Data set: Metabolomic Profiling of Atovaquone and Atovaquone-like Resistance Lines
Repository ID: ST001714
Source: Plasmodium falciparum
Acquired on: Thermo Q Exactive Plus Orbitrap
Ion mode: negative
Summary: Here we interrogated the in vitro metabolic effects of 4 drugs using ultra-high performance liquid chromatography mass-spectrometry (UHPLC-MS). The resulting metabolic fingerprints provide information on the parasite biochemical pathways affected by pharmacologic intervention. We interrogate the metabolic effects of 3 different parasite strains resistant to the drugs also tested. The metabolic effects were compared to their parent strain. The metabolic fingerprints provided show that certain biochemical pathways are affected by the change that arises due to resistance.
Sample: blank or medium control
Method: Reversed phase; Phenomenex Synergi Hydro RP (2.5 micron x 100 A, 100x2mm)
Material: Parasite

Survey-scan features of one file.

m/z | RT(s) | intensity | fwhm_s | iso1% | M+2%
354.265 | 1251 | 1.9e5 | 10 | 25 | -
344.281 | 1252 | 9.2e4 | 15 | - | -
568.470 | 1252 | 1.7e5 | 8 | 35 | -
702.599 | 1252 | 8.5e4 | 7 | 46 | -
433.215 | 1252 | 6.1e4 | 7 | 30 | -
511.375 | 1253 | 6.6e4 | 7 | - | -
368.329 | 1254 | 1.0e5 | 6 | 25 | -
355.297 | 1254 | 3.1e5 | 9 | 22 | -
270.208 | 1254 | 2.2e5 | 6 | 14 | -
330.229 | 1254 | 1.1e5 | 7 | 21 | 24
372.276 | 1254 | 1.0e5 | 7 | 22 | -
378.338 | 1255 | 1.4e5 | 8 | 28 | -
500.407 | 1255 | 9.5e4 | 7 | 30 | -
337.287 | 1255 | 1.2e5 | 10 | 23 | -
476.363 | 1255 | 7.4e4 | 6 | - | -
424.344 | 1255 | 5.9e4 | 7 | - | -
457.365 | 1257 | 1.3e5 | 23 | 32 | -
501.392 | 1257 | 8.5e4 | 9 | 29 | -
335.271 | 1257 | 7.4e4 | 14 | - | -
484.376 | 1258 | 1.2e5 | 7 | 28 | -
495.379 | 1258 | 1.1e5 | 7 | 22 | -
261.188 | 1258 | 8.9e4 | 6 | - | -
475.393 | 1259 | 3.9e5 | 6 | 23 | 14
518.403 | 1259 | 2.3e5 | 7 | - | -
281.174 | 1259 | 9.9e4 | 6 | - | -
395.365 | 1259 | 9.6e4 | 8 | 28 | -
474.397 | 1259 | 9.2e4 | 6 | - | -
397.380 | 1259 | 1.7e5 | 8 | 25 | -
369.276 | 1259 | 1.6e5 | 9 | 20 | -
271.228 | 1259 | 1.2e5 | 6 | - | -
433.357 | 1259 | 7.8e4 | 8 | 27 | 31
481.402 | 1260 | 2.9e5 | 7 | 28 | -
430.329 | 1260 | 8.8e4 | 7 | 23 | -
417.334 | 1261 | 8.7e4 | 6 | 24 | -
340.250 | 1261 | 6.0e4 | 9 | - | -
486.392 | 1261 | 5.9e4 | 27 | - | -
417.221 | 1261 | 5.9e4 | 6 | - | -
378.248 | 1262 | 3.5e5 | 6 | 18 | -
334.241 | 1262 | 2.2e5 | 6 | 17 | 13
377.252 | 1262 | 1.8e5 | 6 | 9 | 34
844.949 | 1262 | 9.9e4 | 6 | 19 | -
354.227 | 1262 | 6.6e4 | 5 | - | -
361.250 | 1262 | 6.6e4 | 6 | 30 | -
338.271 | 1262 | 6.5e4 | 8 | - | -
333.245 | 1262 | 6.0e4 | 6 | - | -
386.292 | 1262 | 7.4e4 | 8 | 27 | -
433.309 | 1263 | 2.0e5 | 7 | 22 | 7
493.329 | 1263 | 1.2e5 | 7 | 27 | -
376.263 | 1263 | 6.1e4 | 7 | - | -
299.234 | 1264 | 2.0e5 | 7 | 17 | -
477.317 | 1264 | 1.3e5 | 6 | 23 | -
476.320 | 1264 | 7.3e4 | 6 | - | -
510.428 | 1264 | 1.0e5 | 6 | 30 | -
469.365 | 1265 | 2.2e5 | 15 | 27 | -
471.417 | 1266 | 7.7e4 | 19 | - | -
297.244 | 1267 | 2.6e5 | 8 | 19 | -
345.282 | 1267 | 2.1e5 | 14 | 17 | -
306.208 | 1267 | 7.9e4 | 6 | 21 | -
415.307 | 1267 | 7.2e4 | 10 | 22 | -
365.268 | 1267 | 6.8e4 | 15 | 21 | -
403.297 | 1268 | 7.6e4 | 9 | 22 | -
319.228 | 1268 | 6.3e4 | 9 | - | -
337.206 | 1269 | 2.0e5 | 6 | 17 | -
269.212 | 1269 | 1.5e5 | 6 | 16 | -
371.328 | 1269 | 1.0e5 | 15 | 21 | -
427.318 | 1269 | 1.1e5 | 12 | 25 | -
646.189 | 1270 | 3.3e5 | 14 | 42 | -
575.462 | 1270 | 2.1e5 | 14 | 32 | -
531.455 | 1270 | 1.6e5 | 9 | 31 | 20
574.466 | 1270 | 1.0e5 | 14 | - | -
290.176 | 1270 | 1.0e5 | 6 | 16 | -
431.313 | 1270 | 7.3e4 | 7 | - | -
416.302 | 1270 | 6.5e4 | 9 | 23 | -
474.396 | 1270 | 1.6e5 | 7 | - | -
469.402 | 1270 | 1.6e5 | 8 | 30 | -
432.385 | 1270 | 1.2e5 | 8 | 30 | -
632.174 | 1270 | 1.1e5 | 14 | 36 | -
403.318 | 1270 | 7.6e4 | 40 | 25 | -
518.403 | 1271 | 2.8e5 | 11 | - | -
307.195 | 1271 | 8.8e4 | 6 | 20 | -
479.384 | 1271 | 6.4e4 | 11 | 26 | -
471.381 | 1273 | 2.6e5 | 11 | 27 | -
339.200 | 1273 | 2.0e5 | 10 | 20 | -
299.259 | 1273 | 1.9e5 | 9 | 19 | -
339.302 | 1273 | 1.3e5 | 8 | 22 | -
495.379 | 1273 | 1.3e5 | 8 | - | -
361.188 | 1273 | 7.8e4 | 6 | - | -
487.262 | 1273 | 6.9e4 | 7 | 31 | -
626.385 | 1275 | 1.1e5 | 10 | 42 | -
554.454 | 1276 | 1.7e5 | 7 | 32 | -
330.265 | 1276 | 6.1e4 | 7 | - | -
415.318 | 1277 | 2.9e5 | 23 | 26 | -
528.475 | 1277 | 1.2e5 | 7 | 38 | -
631.488 | 1277 | 9.0e4 | 9 | - | -
391.274 | 1277 | 1.9e5 | 6 | 22 | 32
632.484 | 1277 | 1.6e5 | 10 | 31 | -
582.449 | 1277 | 6.4e4 | 6 | 29 | -
494.433 | 1277 | 5.9e4 | 6 | 27 | -
381.232 | 1278 | 1.8e5 | 5 | 21 | -
342.265 | 1278 | 1.2e5 | 6 | - | -
373.263 | 1278 | 9.2e4 | 5 | 25 | 32
265.127 | 1278 | 6.6e4 | 8 | - | -
610.590 | 1279 | 1.1e5 | 7 | 36 | -
485.433 | 1279 | 1.5e5 | 15 | 31 | -
835.535 | 1281 | 3.9e5 | 57 | 51 | -
523.379 | 1281 | 2.3e5 | 7 | 28 | 20
531.423 | 1281 | 1.9e5 | 7 | - | -
271.228 | 1281 | 1.9e5 | 7 | 19 | -
546.434 | 1281 | 7.9e4 | 7 | - | -
783.696 | 1281 | 7.3e4 | 6 | 48 | -
421.308 | 1281 | 6.4e4 | 7 | 24 | -
313.239 | 1281 | 5.9e4 | 17 | 20 | -
509.394 | 1282 | 4.2e5 | 7 | 29 | 4
855.789 | 1282 | 4.0e5 | 5 | 52 | 15
493.400 | 1282 | 2.1e5 | 7 | 27 | -
547.430 | 1282 | 1.5e5 | 7 | 27 | -
654.543 | 1282 | 1.1e5 | 8 | 42 | -
587.501 | 1282 | 6.3e4 | 7 | 39 | -
877.771 | 1282 | 1.7e5 | 5 | 57 | 14
759.666 | 1282 | 5.9e4 | 7 | 51 | -
346.241 | 1283 | 8.3e4 | 7 | 20 | -
554.491 | 1283 | 7.7e4 | 40 | - | -
390.248 | 1283 | 7.2e4 | 7 | - | -
441.406 | 1283 | 6.4e4 | 8 | 31 | -
837.547 | 1283 | 6.3e4 | 69 | - | -
286.239 | 1285 | 1.6e5 | 13 | 17 | -
425.259 | 1285 | 7.5e4 | 7 | 21 | -
373.271 | 1285 | 8.5e4 | 7 | 23 | -
354.265 | 1286 | 2.6e5 | 9 | 22 | -
841.774 | 1287 | 7.3e4 | 5 | 55 | -
343.266 | 1288 | 7.4e4 | 11 | 17 | -
379.297 | 1288 | 5.8e4 | 7 | 23 | -
495.378 | 1289 | 1.8e5 | 7 | 26 | -
474.397 | 1289 | 1.7e5 | 7 | - | -
272.223 | 1289 | 1.7e5 | 7 | 19 | -
455.422 | 1289 | 1.3e5 | 7 | 28 | -
428.313 | 1289 | 1.1e5 | 8 | 23 | -
479.384 | 1289 | 7.9e4 | 8 | 29 | -
509.363 | 1289 | 7.9e4 | 7 | 25 | -
827.758 | 1289 | 5.9e4 | 5 | 64 | -
483.381 | 1290 | 3.6e5 | 7 | 27 | 3
369.276 | 1290 | 7.9e4 | 8 | 20 | -
517.407 | 1290 | 6.2e4 | 8 | - | -
413.303 | 1292 | 2.6e5 | 7 | 25 | -
351.222 | 1292 | 6.5e4 | 6 | 20 | -
385.344 | 1293 | 3.8e5 | 7 | 22 | -
359.292 | 1293 | 8.4e4 | 15 | 23 | -
596.574 | 1294 | 1.2e5 | 11 | 40 | -
382.297 | 1295 | 2.2e5 | 6 | 21 | -
321.211 | 1295 | 6.4e4 | 6 | - | -
485.396 | 1295 | 5.8e4 | 8 | 32 | -
484.376 | 1297 | 1.4e5 | 10 | 28 | -
429.370 | 1300 | 1.4e5 | 10 | 27 | -
411.324 | 1301 | 1.1e5 | 7 | 25 | -
387.323 | 1301 | 6.5e4 | 9 | - | -
812.537 | 1301 | 6.4e4 | 53 | - | -
447.336 | 1303 | 6.8e4 | 8 | 28 | 28
339.302 | 1303 | 1.2e5 | 9 | 22 | -
471.381 | 1304 | 3.2e5 | 9 | 27 | 4
855.789 | 1304 | 2.7e5 | 5 | 52 | 15
395.365 | 1304 | 2.1e5 | 8 | 25 | -
523.379 | 1304 | 1.9e5 | 7 | 26 | 23
493.399 | 1304 | 1.8e5 | 7 | 23 | -
531.422 | 1304 | 1.4e5 | 7 | - | -
547.430 | 1304 | 1.3e5 | 7 | 27 | -
327.254 | 1304 | 9.8e4 | 19 | - | -
654.542 | 1304 | 9.4e4 | 8 | 31 | -
877.771 | 1304 | 1.3e5 | 5 | 52 | 16
546.434 | 1304 | 6.0e4 | 7 | - | -
355.297 | 1306 | 3.0e5 | 9 | 20 | -
269.249 | 1306 | 1.0e5 | 12 | 18 | -
455.422 | 1308 | 1.0e5 | 6 | 29 | -
568.506 | 1309 | 2.0e5 | 16 | 33 | -
297.244 | 1310 | 7.9e4 | 8 | 18 | -
403.307 | 1310 | 6.6e4 | 11 | 24 | -
469.402 | 1312 | 2.2e5 | 7 | 27 | -
447.344 | 1313 | 7.5e4 | 7 | 22 | -
441.407 | 1315 | 6.7e4 | 15 | 26 | -
318.244 | 1315 | 1.7e5 | 7 | 24 | -
326.270 | 1315 | 5.7e4 | 7 | 23 | -
430.329 | 1316 | 6.1e4 | 7 | 20 | -
455.386 | 1317 | 2.7e5 | 14 | 28 | -
526.459 | 1318 | 3.1e5 | 8 | 36 | 6
441.370 | 1318 | 1.7e5 | 10 | 24 | -
387.323 | 1318 | 1.7e5 | 13 | 23 | -
579.307 | 1318 | 1.6e5 | 6 | 33 | -
340.250 | 1318 | 1.1e5 | 6 | 20 | -
313.079 | 1318 | 1.1e5 | 11 | - | -
555.286 | 1318 | 1.1e5 | 6 | 34 | -
758.499 | 1318 | 8.8e4 | 33 | 44 | -
806.444 | 1318 | 8.0e4 | 7 | 55 | 18
578.311 | 1318 | 7.8e4 | 6 | - | -
381.349 | 1319 | 7.9e4 | 8 | 21 | -
469.438 | 1319 | 1.4e5 | 6 | 30 | -
341.281 | 1322 | 6.3e4 | 9 | 22 | -
299.202 | 1322 | 7.1e4 | 7 | 21 | -
289.219 | 1323 | 1.4e5 | 7 | 15 | 10
309.205 | 1323 | 8.2e4 | 7 | 18 | -
333.227 | 1323 | 5.8e4 | 7 | - | -
395.365 | 1326 | 1.7e5 | 9 | 26 | -
413.303 | 1326 | 8.7e4 | 10 | 26 | -
443.386 | 1327 | 1.2e5 | 11 | - | -
462.334 | 1327 | 8.3e4 | 7 | 35 | -
487.412 | 1327 | 6.7e4 | 16 | - | -
473.396 | 1329 | 7.5e4 | 9 | 25 | -
433.357 | 1329 | 6.5e4 | 9 | 24 | 30
469.401 | 1330 | 2.3e5 | 8 | 27 | -
452.387 | 1330 | 1.0e5 | 7 | 28 | -
357.313 | 1330 | 1.8e5 | 12 | 22 | -
269.249 | 1332 | 1.4e5 | 11 | 19 | -
297.244 | 1332 | 6.8e4 | 7 | 17 | -
485.433 | 1334 | 8.4e4 | 12 | 30 | -
411.360 | 1335 | 1.3e5 | 8 | 25 | -
337.286 | 1336 | 1.1e5 | 15 | 21 | -
471.417 | 1338 | 8.7e4 | 7 | 30 | -
695.313 | 1338 | 7.6e4 | 7 | 36 | -
528.475 | 1338 | 1.5e5 | 9 | 33 | 6
438.359 | 1338 | 1.0e5 | 9 | 24 | -
314.270 | 1339 | 6.4e4 | 7 | 17 | -
526.459 | 1341 | 2.6e5 | 9 | 31 | 5
299.259 | 1346 | 5.7e4 | 7 | 22 | -
